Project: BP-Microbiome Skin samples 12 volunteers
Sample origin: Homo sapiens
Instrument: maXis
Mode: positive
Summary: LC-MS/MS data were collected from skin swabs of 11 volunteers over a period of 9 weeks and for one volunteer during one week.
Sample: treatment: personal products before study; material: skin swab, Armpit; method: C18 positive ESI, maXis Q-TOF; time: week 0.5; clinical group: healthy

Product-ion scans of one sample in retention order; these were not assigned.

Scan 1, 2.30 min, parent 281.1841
126.051, 999
131.105, 870
143.106, 806
253.087, 709
274.917, 693
238.012, 644
269.819, 371

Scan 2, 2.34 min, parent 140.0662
100.037, 999
120.032, 781

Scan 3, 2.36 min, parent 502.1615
502.166, 999
499.916, 437
175.036, 424
154.094, 359
458.961, 346
356.068, 326
441.127, 320
471.114, 294
259.958, 287
500.169, 268
335.888, 255
207.061, 248
412.138, 242
236.138, 235
145.046, 228
353.241, 163
324.037, 150

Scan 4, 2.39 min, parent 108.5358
96.010, 999
87.010, 959
95.010, 946

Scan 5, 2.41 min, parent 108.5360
86.006, 999
78.000, 567
96.007, 270
99.010, 230

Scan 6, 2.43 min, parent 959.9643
319.132, 999
618.739, 939
636.859, 939
958.034, 899
405.890, 819
594.145, 799
586.085, 779
659.068, 759
922.020, 759
826.509, 739
409.181, 699
678.060, 679
824.419, 659
683.231, 579
715.110, 579
577.058, 560
863.193, 539
827.990, 519
949.169, 519
753.882, 500
822.143, 500
379.992, 459
348.813, 400
623.281, 400
614.193, 340
498.033, 300
86.979, 120
187.976, 120

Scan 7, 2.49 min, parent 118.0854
118.084, 999
91.944, 164
103.389, 31
76.819, 16
100.280, 16

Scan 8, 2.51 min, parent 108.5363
105.013, 999
87.007, 883
90.944, 739
80.991, 695
96.003, 391

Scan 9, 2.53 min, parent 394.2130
394.212, 999
223.022, 557
192.207, 503
375.228, 462
218.087, 421
322.086, 401
112.089, 394
168.043, 374
280.160, 374
360.149, 340
333.016, 313
156.075, 306
185.157, 306
263.108, 306
355.007, 306
327.161, 299
99.083, 272
195.098, 231
350.232, 231
360.440, 224
259.157, 211
149.981, 204
378.111, 190
392.332, 136
270.878, 122
120.012, 82

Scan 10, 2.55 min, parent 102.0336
88.023, 999
97.028, 783

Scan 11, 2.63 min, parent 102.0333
79.019, 999
88.024, 799
97.004, 547

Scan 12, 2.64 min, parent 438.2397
438.239, 999
268.009, 315
250.075, 285
342.868, 285
157.065, 270
250.934, 270
211.062, 235
243.191, 235
286.154, 235
311.078, 225
305.150, 200
379.182, 200
154.089, 195
361.096, 180
294.023, 175
190.083, 170
420.999, 155
220.930, 140
314.231, 90
316.173, 70
436.695, 60
115.923, 30

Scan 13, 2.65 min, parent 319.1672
130.067, 999
319.164, 868
192.188, 666
103.058, 543
178.074, 508
131.973, 491
274.135, 464
200.033, 447
237.907, 386
301.062, 377
293.096, 359
306.903, 280
317.149, 280

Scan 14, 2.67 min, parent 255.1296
239.152, 999
188.999, 527
130.051, 509
108.971, 500
144.140, 481
195.096, 398
253.099, 333
237.147, 259

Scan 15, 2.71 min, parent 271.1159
271.118, 999
253.017, 200
146.164, 154
121.106, 151
214.166, 143
209.028, 140
181.098, 131
225.988, 131
137.057, 117
227.030, 111
253.052, 108
247.020, 97
211.967, 40
266.061, 40

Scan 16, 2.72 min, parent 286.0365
224.044, 999
245.012, 831
267.984, 831
265.056, 734
217.009, 710
251.215, 686
284.190, 662
251.180, 638
281.062, 566
227.125, 554
244.241, 554
111.119, 541
165.983, 530
229.056, 445
181.149, 397
123.078, 301

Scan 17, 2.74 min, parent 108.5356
98.511, 999
87.006, 427
77.998, 379
84.373, 36

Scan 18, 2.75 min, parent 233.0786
125.093, 999
151.106, 529
174.986, 512
119.034, 461
182.057, 452
217.141, 452
170.116, 435
99.137, 51

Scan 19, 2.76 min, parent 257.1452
130.049, 999
257.146, 966
129.066, 516
128.107, 496
143.092, 443
163.033, 417
221.046, 417
83.062, 404
147.077, 377
125.040, 370
241.181, 351
111.077, 344
240.118, 337
135.047, 324
141.097, 324
212.152, 318
239.138, 311
131.050, 284
233.002, 278
224.247, 40

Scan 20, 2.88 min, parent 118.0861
118.085, 999
117.963, 331

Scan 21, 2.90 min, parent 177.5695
111.080, 999
166.062, 858
175.073, 676
157.057, 423
139.017, 388
156.038, 388
132.081, 347
139.977, 329
129.953, 317
111.104, 241
142.014, 206
145.996, 200
147.897, 188
158.979, 82

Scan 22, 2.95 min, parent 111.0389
98.029, 999
111.039, 917
99.012, 901
88.021, 852
98.868, 377
87.010, 295

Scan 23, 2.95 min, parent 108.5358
98.511, 999
95.014, 408
89.507, 360
99.406, 344
91.466, 193
91.083, 167
91.024, 118

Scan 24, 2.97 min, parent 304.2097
304.209, 999
199.164, 428
85.026, 424
285.177, 355
239.137, 318
111.080, 285
299.805, 285
165.024, 269
245.135, 265
285.102, 265
281.032, 245
145.048, 232
269.153, 224
285.220, 216
221.247, 208
290.136, 204
128.102, 196
163.078, 188
236.905, 184
294.162, 179
158.080, 171
162.016, 171
129.112, 167
241.100, 155
183.088, 110

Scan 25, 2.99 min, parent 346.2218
346.221, 999
311.149, 459
232.120, 424
269.139, 329
155.073, 324
85.065, 316
164.072, 272
144.109, 234
174.085, 229
212.120, 229
326.087, 229
109.066, 225
111.113, 225
344.711, 221
85.025, 208
315.159, 208
344.655, 177
151.101, 160
167.101, 160
212.019, 156
331.096, 147
270.139, 138
216.848, 134
339.186, 121
153.096, 112
313.263, 104
326.978, 69

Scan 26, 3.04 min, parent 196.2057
196.207, 999
104.027, 554
133.088, 520
109.058, 420
165.059, 386
161.084, 344
173.975, 336
177.094, 327
89.060, 210
116.879, 101

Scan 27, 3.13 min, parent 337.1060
238.997, 999
189.160, 958
291.065, 793
290.184, 753
322.707, 684
147.079, 575
196.099, 534
299.083, 520
198.963, 506
184.887, 492
300.966, 452
177.936, 233

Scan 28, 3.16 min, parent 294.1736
169.060, 999
111.042, 655
221.119, 621
160.056, 571
272.884, 554
139.045, 537
132.064, 520
277.143, 428
140.875, 361
152.033, 327
187.110, 294
245.251, 294
96.094, 277
277.117, 227
151.047, 126
281.759, 101

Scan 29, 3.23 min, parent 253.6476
202.133, 999
144.107, 548
129.054, 479
76.038, 458
87.034, 430
209.117, 423
85.028, 416
193.121, 409
219.205, 395
116.017, 381
117.019, 375
141.165, 375
187.170, 375
192.952, 375
86.028, 368
222.031, 361
144.011, 354
162.107, 354
118.012, 347
167.142, 305
97.990, 291
162.023, 291
211.967, 270
230.137, 270
245.136, 257
231.067, 215
178.993, 201

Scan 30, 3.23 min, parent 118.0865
118.086, 999
107.521, 224

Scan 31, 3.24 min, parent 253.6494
202.134, 999
162.023, 935
245.133, 917
144.011, 660
117.017, 586
167.106, 559
169.081, 541
211.932, 541
116.018, 522
203.132, 522
237.138, 495
109.062, 477
76.047, 458
162.115, 458
86.030, 431
229.990, 431
107.969, 412
130.089, 412
216.123, 394
208.141, 376
101.999, 348
223.099, 238
101.977, 55
236.129, 55

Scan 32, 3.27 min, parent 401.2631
384.231, 999
89.058, 809
392.757, 603
384.368, 520
399.158, 520
199.129, 438
285.059, 429
177.118, 413
342.228, 396
376.207, 371
356.056, 355
315.138, 330
362.814, 330
365.207, 297
340.087, 281
348.809, 256
346.174, 239
367.185, 231
347.055, 173
351.029, 116
392.876, 107
385.089, 99

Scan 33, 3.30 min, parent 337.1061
337.103, 999
161.097, 442
157.157, 407
227.137, 371
335.072, 371
335.165, 364
302.164, 335
214.161, 321
143.097, 293
283.153, 293
152.100, 285
293.035, 257
319.142, 257
321.223, 136

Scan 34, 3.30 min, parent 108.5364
90.948, 999
96.018, 952
99.012, 812
81.939, 796

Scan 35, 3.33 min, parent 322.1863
305.159, 999
167.106, 687
236.144, 660
312.683, 586
310.066, 532
134.025, 431

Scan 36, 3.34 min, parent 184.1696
184.170, 999
84.961, 190
159.966, 190
97.968, 175
177.986, 149
157.142, 143
162.011, 140
99.073, 137
160.968, 137
181.130, 134
163.114, 116
161.971, 107
125.060, 104
163.152, 104
119.036, 83
127.109, 36

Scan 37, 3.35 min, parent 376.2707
376.270, 999
262.106, 377
147.122, 276
101.062, 267
95.082, 241
357.190, 237
116.922, 223
215.180, 215
314.933, 210
326.223, 210
145.063, 197
352.169, 197
85.030, 193
281.186, 193
361.342, 193
362.257, 193
261.891, 175
331.103, 171
324.216, 149
111.115, 140
233.081, 140
329.116, 105
251.956, 96
338.187, 96
155.145, 88
301.121, 88
351.797, 66

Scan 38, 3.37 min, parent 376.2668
376.268, 999
374.251, 497
299.189, 343
146.053, 295
359.346, 295
161.132, 255
145.044, 251
330.214, 242
333.016, 242
234.096, 229
318.053, 211
240.292, 207
85.030, 202
182.129, 189
242.074, 185
374.220, 180
155.145, 176
361.732, 172
364.653, 163
205.151, 154
197.108, 132
224.961, 132
361.112, 123
360.111, 101
315.074, 53
362.382, 35

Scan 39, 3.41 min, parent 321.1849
162.023, 999
304.155, 873
95.084, 688
144.012, 658
199.170, 574
116.017, 562
109.100, 401
166.118, 401
163.029, 383
118.019, 353
283.119, 353
76.916, 347
179.052, 347
145.929, 329
89.064, 317
165.162, 317
304.195, 299
305.162, 269
93.065, 263
201.131, 263
169.104, 257
177.025, 251
164.016, 245
97.063, 233
279.189, 221
203.121, 215
302.949, 215
162.072, 209
183.171, 197
239.123, 197
305.195, 197
265.869, 161
171.116, 155
279.977, 138
302.181, 108
164.103, 96

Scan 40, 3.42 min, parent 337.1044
337.101, 999
228.145, 254
277.219, 246
83.060, 242
217.106, 217
175.076, 201
313.996, 201
183.110, 188
334.116, 188
335.207, 180
186.917, 176
265.072, 135
300.118, 111
231.971, 98
239.095, 94
249.052, 57
318.141, 57
129.831, 49
278.104, 49
